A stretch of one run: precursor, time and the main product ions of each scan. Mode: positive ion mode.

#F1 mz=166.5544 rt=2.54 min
163.047:90 161.008:25 160.024:16 155.042:49 154.047:13 148.038:88 147.030:12 146.023:10 137.042:11 136.040:100 135.032:37 134.025:16 133.017:18 132.009:22 128.034:30 116.035:29 109.033:16 107.016:10

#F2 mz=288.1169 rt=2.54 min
288.116:56 268.113:19 246.086:14 245.080:100 231.069:11 230.052:13 218.055:10 217.054:14 205.054:23 204.044:16 203.037:24 196.121:11 191.041:12 189.025:14 176.053:11 171.090:12 129.085:16 110.058:21

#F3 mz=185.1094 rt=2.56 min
175.050:29 174.038:33 167.054:39 163.050:100 162.042:19 161.033:33 155.044:35 148.039:36 148.018:19 136.040:43 135.033:60 128.036:20 116.038:33 109.036:21 98.952:25 97.960:20 68.885:19 60.037:20

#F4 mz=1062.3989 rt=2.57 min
1062.399:16 786.303:12 785.303:48 784.301:100 767.276:24 756.309:13 686.246:23 685.242:65 669.222:10 668.219:25 586.184:29 569.162:17 499.198:11 487.127:12 416.097:10 400.141:10 385.167:11 279.105:18

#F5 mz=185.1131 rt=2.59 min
183.040:46 175.049:36 174.049:63 167.062:55 164.061:44 163.052:100 161.015:42 155.051:79 153.035:44 149.039:37 148.041:43 143.046:43 136.042:95 128.038:37 118.961:62 116.041:36 97.960:57 93.926:44

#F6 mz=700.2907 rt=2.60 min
700.287:4 473.164:3 472.163:14 444.170:9 359.090:6 343.131:12 286.115:9 285.120:4 256.107:5 244.108:3 244.072:11 230.138:14 229.135:100 229.098:9 216.078:3 201.106:20 132.089:4 115.040:4

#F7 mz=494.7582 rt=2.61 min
458.232:10 440.222:6 345.155:9 327.146:6 244.113:10 242.135:6 226.105:10 217.068:3 214.142:4 209.080:3 203.126:4 201.111:13 197.116:5 195.100:6 174.120:9 173.118:100 129.095:44 128.099:5

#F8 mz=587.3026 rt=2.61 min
470.228:16 359.206:13 358.159:16 357.155:69 341.197:39 339.145:74 242.134:20 229.140:33 229.104:28 228.119:35 214.141:43 211.095:46 201.111:100 197.115:31 196.131:15 183.101:62 118.079:17 101.064:40

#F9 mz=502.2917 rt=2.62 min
371.204:18 353.195:30 343.211:20 325.202:61 272.143:79 255.137:15 254.134:100 240.120:32 231.156:56 228.120:20 226.141:22 212.126:45 201.111:36 173.117:78 171.102:81 159.067:16 155.108:34 143.109:28

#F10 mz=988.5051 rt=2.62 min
988.504:100 899.461:18 786.386:17 760.353:11 759.353:27 742.329:15 731.357:11 659.336:11 658.333:35 612.257:16 545.258:22 498.223:16 441.207:18 417.168:13 345.154:11 277.138:14 231.083:69 201.112:12

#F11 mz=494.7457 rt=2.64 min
458.220:9 440.211:9 345.146:8 244.109:15 242.129:6 227.083:7 226.099:13 217.065:6 215.121:31 209.074:6 201.105:16 197.112:8 174.116:9 173.114:100 136.064:9 130.095:6 129.091:45 120.070:7

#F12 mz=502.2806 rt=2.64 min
353.187:29 343.203:24 325.194:44 316.101:45 272.138:53 270.101:32 254.128:93 240.113:25 231.151:31 212.121:33 205.079:32 201.106:32 188.054:48 173.113:82 171.098:100 159.075:19 155.105:23 143.106:61

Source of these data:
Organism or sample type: Homo sapiens
Acquired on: maXis
Preparation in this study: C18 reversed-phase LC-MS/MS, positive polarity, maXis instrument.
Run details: material: stool; method: C18 LC-MS/MS, positive mode, maXis; clinical group: inflammatory bowel disease
Data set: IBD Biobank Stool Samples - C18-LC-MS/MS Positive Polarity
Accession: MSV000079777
